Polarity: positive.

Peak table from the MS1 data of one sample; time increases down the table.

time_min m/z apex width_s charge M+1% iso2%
0.96 264.015 4.0e1 4 - - -
0.96 838.059 2.8e1 3 - - -
0.96 367.073 2.4e1 4 - - -
0.97 836.069 3.0e1 3 - - -
0.97 744.041 2.5e1 3 - - -
0.98 531.030 4.2e1 4 - - -
0.99 499.068 2.6e1 5 - - -
0.99 518.975 2.6e1 5 - - -
0.99 517.975 1.5e1 5 - - -
1.00 499.084 3.2e1 3 - - -
1.00 435.004 1.2e1 3 - - -
1.00 116.036 7.1e0 4 - - -
1.01 460.167 5.7e1 4 - - -
1.01 494.973 3.2e1 6 - - -
1.01 603.015 9.1e0 5 - - -
1.03 362.988 2.2e1 3 - - -
1.03 145.053 1.1e1 4 - - -
1.06 102.061 9.1e0 11 - - -
1.07 143.036 1.3e1 5 - - -
1.07 177.955 1.3e1 4 - - -
1.07 265.005 2.4e1 3 - - -
1.07 261.043 2.3e1 9 - - -
1.07 139.029 1.4e1 4 - - -
1.08 334.951 2.4e1 5 - - -
1.08 141.959 1.5e1 3 - - -
1.08 286.905 1.4e1 4 - - -
1.08 278.971 1.4e1 7 - - -
1.09 275.976 3.5e1 4 - - -
1.09 366.092 1.3e1 2 - - -
1.10 157.017 3.1e1 7 - - -
1.11 205.949 3.1e1 10 - - -
1.11 348.052 2.7e1 8 - - -
1.11 113.969 2.3e1 4 - - -
1.12 157.012 3.2e1 8 - - -
1.12 531.028 1.3e1 3 - - -
1.12 116.077 1.0e1 3 - - -
1.12 321.947 3.4e1 4 - - -
1.12 393.960 2.7e1 7 - - -
1.12 115.040 1.5e1 14 - - -
1.12 129.023 1.4e1 18 - - -
1.12 114.971 6.1e0 4 - - -
1.13 322.956 3.5e1 6 - - -
1.14 185.007 4.7e1 8 - - -
1.14 333.946 1.5e1 3 - - -
1.14 428.024 6.1e0 4 - - -
1.15 348.058 2.5e1 5 - - -
1.15 222.939 6.1e0 4 - - -
1.18 147.075 2.9e1 4 - - -
1.18 325.035 2.8e1 3 - - -
1.18 130.970 2.6e1 5 - - -
1.19 189.043 1.7e1 5 - - -
1.20 141.966 3.4e1 5 - - -
1.20 113.967 2.3e1 6 - - -
1.20 143.963 9.3e0 6 - - -
1.20 150.077 6.8e0 4 - - -
1.21 275.987 2.3e1 4 - - -
1.21 143.031 9.1e0 5 - - -
1.22 396.013 3.0e1 5 - - -
1.23 157.017 2.5e1 4 - - -
1.23 365.091 3.8e1 6 - - -
1.23 128.955 2.3e1 9 - - -
1.24 247.037 4.4e1 3 - - -
1.24 141.960 3.6e1 3 - - -
1.24 136.059 8.1e0 5 - - -
1.25 245.109 9.1e0 5 - - -
1.27 281.036 9.9e0 6 - - -
1.27 493.979 6.1e0 5 - - -
1.28 152.059 3.9e1 4 - - -
1.28 139.030 1.3e1 6 - - -
1.29 241.963 1.1e1 4 - - -
1.29 169.988 1.4e1 7 - - -
1.29 101.974 6.1e0 4 - - -
1.30 133.057 1.4e1 4 - - -
1.30 203.047 1.3e1 4 - - -
1.31 136.064 4.2e1 3 - - -
1.31 189.038 2.0e1 3 - - -
1.31 379.944 6.1e0 5 - - -
1.32 161.097 4.9e1 3 - - -
1.32 386.006 1.3e1 4 - - -
1.33 186.012 1.2e1 7 - - -
1.34 365.076 3.4e1 4 - - -
1.34 451.018 2.0e1 4 - - -
1.34 124.042 1.9e1 3 - - -
1.34 128.955 2.0e1 8 - - -
1.34 157.013 1.6e1 7 - - -
1.35 148.063 1.8e1 6 - - -
1.35 111.032 1.2e1 2 - - -
1.35 166.994 7.8e0 5 - - -
1.35 486.990 6.1e0 7 - - -
1.36 466.968 1.0e1 4 - - -
1.37 348.060 5.7e1 3 - - -
1.37 139.024 1.0e1 5 - - -
1.38 133.063 1.3e1 4 - - -
1.38 432.942 8.1e0 3 - - -
1.39 113.967 2.7e1 7 - - -
1.39 143.039 2.2e1 4 - - -
1.39 273.941 1.1e1 4 - - -
1.40 222.057 2.5e1 3 - - -
1.40 148.059 1.8e1 4 - - -
1.41 145.012 8.1e0 4 - - -
